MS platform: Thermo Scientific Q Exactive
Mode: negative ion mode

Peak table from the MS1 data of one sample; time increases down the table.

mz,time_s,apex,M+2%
644.974,1034,6.0e5,-
717.966,1034,5.7e5,-
468.712,1034,4.7e5,-
307.003,1034,3.1e5,-
180.932,1034,2.8e5,-
779.961,1034,2.7e5,-
794.966,1034,2.7e5,-
262.878,1034,2.5e5,-
608.991,1034,2.4e5,-
791.982,1035,1.4e6,-
127.997,1035,1.3e6,-
576.973,1035,5.5e5,-
647.971,1035,5.1e5,-
710.976,1035,3.2e5,-
844.964,1035,1.3e6,-
575.495,1035,1.2e6,-
710.480,1035,9.8e5,-
616.998,1035,4.5e5,-
881.972,1035,4.5e5,-
561.976,1035,4.4e5,-
934.953,1035,3.6e5,-
863.005,1035,3.6e5,-
488.984,1035,3.5e5,-
879.547,1035,2.6e5,-
586.975,1035,1.5e6,-
553.989,1035,1.2e6,-
803.962,1035,6.0e5,-
624.484,1035,5.1e5,-
955.988,1035,3.6e5,-
156.998,1035,3.4e5,-
580.997,1035,3.0e5,-
103.040,1035,2.9e5,-
838.542,1035,2.5e5,-
471.985,1036,4.9e5,-
769.023,1036,4.4e5,-
197.049,1036,4.0e5,-
653.505,1036,3.7e5,-
522.012,1036,3.6e5,-
645.476,1036,3.6e5,-
899.013,1036,2.9e5,-
973.027,1036,2.8e5,-
142.074,1036,7.3e5,-
734.966,1036,2.5e5,-
583.482,1036,3.7e5,-
845.964,1036,3.5e5,-
412.992,1037,3.9e5,-
674.977,1037,3.4e5,-
776.509,1037,2.4e5,-
141.235,1037,6.7e5,-
870.493,1037,4.4e5,-
387.320,1037,4.4e5,-
688.974,1037,3.8e5,-
142.085,1037,2.7e5,-
429.024,1037,4.7e5,-
468.698,1037,3.6e5,-
778.937,1037,2.8e5,-
811.948,1037,2.6e5,-
779.963,1037,2.6e5,-
509.988,1037,2.5e5,-
282.975,1037,2.3e5,-
82.003,1037,6.7e5,-
781.004,1037,5.2e5,-
685.977,1037,5.1e5,-
885.965,1037,5.0e5,-
472.037,1037,4.9e5,-
747.988,1037,3.6e5,-
143.108,1037,2.3e5,-
222.892,1038,9.5e5,-
304.821,1038,8.0e5,-
106.041,1038,7.3e5,-
833.485,1038,5.9e5,-
922.974,1038,4.4e5,-
713.971,1038,3.0e5,-
723.025,1038,2.8e5,-
628.477,1038,7.5e5,-
635.963,1038,7.4e5,-
822.980,1038,5.8e5,-
837.980,1038,5.1e5,-
874.485,1038,4.7e5,-
513.488,1038,3.6e5,-
529.987,1038,3.1e5,-
83.025,1038,3.1e5,-
696.933,1038,2.6e5,-
550.627,1038,2.3e5,-
209.004,1039,9.7e5,-
756.981,1039,3.4e5,-
118.970,1039,7.1e5,-
534.981,1039,4.7e5,-
144.025,1039,6.8e5,-
308.031,1039,6.4e5,-
616.998,1039,4.7e5,-
283.962,1039,3.1e5,-
78.959,1040,1.0e6,-
673.973,1040,5.3e5,-
386.731,1040,5.1e5,-
561.975,1040,4.5e5,-
676.993,1040,4.5e5,-
239.997,1040,3.6e5,-
963.976,1040,3.1e5,-
636.994,1040,3.0e5,-
127.997,1040,1.2e6,-
885.965,1040,5.4e5,-
100.010,1040,4.7e5,-
808.984,1040,3.1e5,-
860.937,1040,3.0e5,-
292.003,1040,2.7e5,-
923.474,1040,3.3e5,-
606.971,1040,3.1e5,-
632.952,1040,4.9e5,-
534.995,1040,4.0e5,-
823.010,1040,3.7e5,-
759.965,1040,3.2e5,-
141.146,1041,1.1e6,-
141.235,1041,6.8e5,-
944.507,1041,3.7e5,-
862.004,1041,9.5e5,-
471.009,1041,9.3e5,-
223.130,1041,8.9e5,-
304.817,1041,8.7e5,-
305.200,1041,8.0e5,-
82.003,1041,6.9e5,-
387.278,1041,4.7e5,-
735.508,1041,4.4e5,-
674.538,1041,3.1e5,-
832.983,1041,1.1e6,-
665.485,1041,6.7e5,-
777.010,1041,3.8e5,-
669.977,1041,3.5e5,-
553.960,1041,3.3e5,-
591.993,1041,3.0e5,-
759.469,1041,3.0e5,-
846.030,1041,2.9e5,-
636.043,1041,2.8e5,-
469.417,1041,2.3e5,-
751.980,1042,3.6e5,-
124.002,1042,2.6e5,-
576.999,1042,6.1e5,-
562.971,1042,4.5e5,-
612.002,1042,4.5e5,-
673.029,1042,4.2e5,-
886.469,1042,3.5e5,-
676.992,1042,3.2e5,-
774.976,1042,3.1e5,-
223.147,1042,9.0e5,-
305.227,1042,8.2e5,-
869.992,1042,6.4e5,-
685.977,1042,5.8e5,-
387.317,1042,4.5e5,-
910.993,1042,4.1e5,-
963.974,1042,2.9e5,-
858.512,1042,2.9e5,-
808.984,1042,2.7e5,-
633.537,1042,2.5e5,-
380.935,1043,4.0e5,-
493.492,1043,3.6e5,-
810.023,1043,3.1e5,-
665.486,1043,6.9e5,-
118.970,1043,6.8e5,-
630.960,1043,3.1e5,-
677.465,1043,3.5e5,-
106.041,1044,7.8e5,-
92.975,1044,2.9e5,-
554.041,1044,2.8e5,-
973.529,1044,2.7e5,-
770.948,1044,4.3e5,-
203.033,1044,2.5e5,-
127.997,1044,1.5e6,-
710.481,1044,7.6e5,-
792.483,1044,6.8e5,-
747.488,1044,5.9e5,-
612.503,1044,4.3e5,-
726.980,1044,4.2e5,-
602.977,1044,3.9e5,-
794.966,1044,3.7e5,-
657.498,1044,1.4e6,-
387.268,1044,1.4e6,-
222.918,1044,1.0e6,-
534.494,1044,9.5e5,-
304.860,1044,8.9e5,-
469.352,1044,6.4e5,-
386.792,1044,4.9e5,-
695.005,1044,3.2e5,-
139.726,1044,3.0e5,-
157.053,1044,2.4e5,-
468.716,1044,2.1e5,-
776.509,1045,4.6e5,-
897.498,1045,4.0e5,-
923.474,1045,3.6e5,-
858.011,1045,8.3e5,-
714.956,1045,6.6e5,-
850.525,1045,6.4e5,-
717.017,1045,4.1e5,-
788.990,1045,4.0e5,-
886.466,1045,3.6e5,-
551.441,1045,3.4e5,-
513.488,1045,3.4e5,-
180.042,1045,2.9e5,-
639.956,1045,2.9e5,-
698.500,1046,1.3e6,-
390.034,1046,5.9e5,-
612.002,1046,5.0e5,-
361.993,1046,4.1e5,-
887.032,1046,3.1e5,-
811.947,1046,3.1e5,-
167.066,1046,2.8e5,-
799.969,1046,7.0e5,-
389.291,1046,4.7e5,-
915.487,1046,4.7e5,-
944.510,1046,4.4e5,-
472.037,1046,4.0e5,-
570.987,1046,3.6e5,-
509.988,1046,2.9e5,-
603.974,1046,6.3e5,-
141.074,1046,6.0e5,-
922.974,1046,3.8e5,-
141.955,1046,3.4e5,-
703.013,1046,2.5e5,-
709.979,1047,1.6e6,-
934.955,1047,5.2e5,-
429.024,1047,5.2e5,-
488.984,1047,4.0e5,-
106.041,1047,3.6e5,-
967.969,1047,2.8e5,-
920.547,1047,2.7e5,-
140.889,1047,1.1e6,-
751.482,1047,7.1e5,-
644.975,1047,5.6e5,-
713.972,1047,4.0e5,-
860.939,1047,2.9e5,-
927.971,1047,2.7e5,-
424.983,1047,2.6e5,-
606.972,1047,2.5e5,-
873.985,1047,8.5e5,-
118.970,1047,7.6e5,-
688.974,1047,2.3e5,-
362.982,1047,4.4e5,-
142.324,1047,3.1e5,-
139.729,1047,3.0e5,-
878.961,1047,2.6e5,-
471.986,1048,3.4e5,-
210.000,1048,3.2e5,-
744.014,1048,2.8e5,-
635.015,1048,1.6e6,-
78.959,1048,9.6e5,-
223.145,1048,7.2e5,-
82.003,1048,7.0e5,-
305.223,1048,6.8e5,-
838.544,1048,6.4e5,-
197.049,1048,4.4e5,-
833.986,1048,3.9e5,-
769.023,1048,3.5e5,-
387.312,1048,3.3e5,-
934.953,1048,5.7e5,-
616.997,1048,5.4e5,-
583.982,1048,4.2e5,-
386.782,1049,1.5e6,-
468.703,1049,7.0e5,-
662.999,1049,3.6e5,-
911.495,1049,3.6e5,-
550.619,1049,3.4e5,-
879.547,1049,3.4e5,-
723.527,1049,2.9e5,-
653.505,1049,3.8e5,-
636.466,1049,3.3e5,-
804.465,1049,3.2e5,-
775.971,1049,3.2e5,-
676.993,1049,3.1e5,-
674.976,1049,3.3e5,-
639.956,1049,3.0e5,-
591.993,1049,2.9e5,-
750.981,1050,1.3e6,-
520.974,1050,3.2e5,-
759.970,1050,3.1e5,-
156.928,1050,3.0e5,-
849.985,1050,3.0e5,-
914.986,1050,8.4e5,-
803.963,1050,4.6e5,-
120.038,1050,4.2e5,-
723.026,1050,3.8e5,-
818.011,1050,3.2e5,-
904.008,1050,1.3e6,-
706.487,1050,7.6e5,-
551.446,1050,3.7e5,-
911.994,1050,3.7e5,-
387.268,1051,1.5e6,-
768.523,1051,1.2e6,-
903.507,1051,5.9e5,-
659.002,1051,5.8e5,-
718.467,1051,4.7e5,-
777.010,1051,3.8e5,-
669.975,1051,3.6e5,-
956.489,1051,3.4e5,-
734.968,1051,2.9e5,-
612.504,1051,3.3e5,-
255.233,1051,3.1e5,-
845.466,1051,3.0e5,-
992.996,1051,3.0e5,-
82.003,1051,6.2e5,-
141.968,1051,4.0e5,-
451.989,1051,3.3e5,-
794.965,1051,2.7e5,-
850.525,1051,1.1e6,-
699.001,1051,5.9e5,-
636.018,1051,4.3e5,-
654.005,1051,3.8e5,-
863.008,1051,3.3e5,-
739.501,1052,1.2e6,-
631.969,1052,5.8e5,-
829.490,1052,5.5e5,-
665.985,1052,5.5e5,-
493.492,1052,5.1e5,-
521.970,1052,3.2e5,-
695.006,1052,4.1e5,-
892.028,1052,3.5e5,-
563.515,1052,4.7e5,-
605.016,1052,4.3e5,-
841.470,1052,3.4e5,-
217.003,1053,3.8e5,-
703.013,1053,3.7e5,-
142.086,1053,3.2e5,-
98.975,1053,2.5e5,-
904.983,1053,3.5e5,-
677.466,1053,3.5e5,-
756.980,1053,3.2e5,-
282.975,1053,2.2e5,-
723.526,1053,4.3e5,-
804.464,1053,2.7e5,-
386.784,1054,1.5e6,-
870.494,1054,4.2e5,-
800.471,1054,3.8e5,-
764.528,1054,3.7e5,-
923.472,1054,3.1e5,-
265.075,1054,2.7e5,-
616.497,1054,1.6e6,-
862.004,1054,1.4e6,-
758.968,1054,8.6e5,-
468.708,1054,7.6e5,-
792.482,1054,5.9e5,-
562.971,1054,5.7e5,-
387.322,1054,4.9e5,-
747.988,1054,4.8e5,-
874.485,1054,4.4e5,-
605.017,1054,3.9e5,-
550.621,1054,3.6e5,-
787.989,1054,1.1e6,-
926.967,1054,1.1e6,-
223.149,1054,9.7e5,-
967.969,1054,3.9e5,-
712.963,1054,3.7e5,-
876.968,1054,3.7e5,-
794.966,1054,3.2e5,-
262.877,1054,2.7e5,-
305.230,1054,8.6e5,-
82.003,1054,6.5e5,-
973.028,1054,5.9e5,-
728.022,1054,5.6e5,-
837.981,1054,5.6e5,-
106.041,1054,5.5e5,-
583.982,1054,3.5e5,-
718.047,1054,3.1e5,-
797.543,1055,5.6e5,-
101.024,1055,3.8e5,-
985.508,1055,2.8e5,-
804.465,1055,3.8e5,-
616.998,1056,7.3e5,-
646.018,1056,5.8e5,-
522.011,1056,5.0e5,-
674.976,1056,3.8e5,-
647.971,1056,3.3e5,-
139.729,1056,3.3e5,-
226.028,1056,3.3e5,-
606.941,1056,2.9e5,-
142.322,1056,2.9e5,-
815.018,1056,4.2e5,-
706.988,1056,4.0e5,-
677.467,1056,3.7e5,-
157.054,1056,2.7e5,-
387.269,1056,1.5e6,-
803.963,1056,4.4e5,-
551.444,1056,4.0e5,-
509.988,1056,3.9e5,-
780.503,1057,1.0e6,-
940.012,1057,5.5e5,-
838.545,1057,5.0e5,-
770.948,1057,5.0e5,-
781.004,1057,4.5e5,-
915.487,1057,4.4e5,-
742.993,1057,3.9e5,-
662.010,1057,3.3e5,-
534.995,1057,3.1e5,-
660.989,1057,2.8e5,-
512.987,1057,7.8e5,-
594.961,1057,5.6e5,-
899.513,1057,5.2e5,-
563.515,1057,4.5e5,-
673.028,1057,4.3e5,-
510.025,1057,1.1e6,-
840.971,1057,7.1e5,-
769.023,1057,6.3e5,-
537.017,1057,3.8e5,-
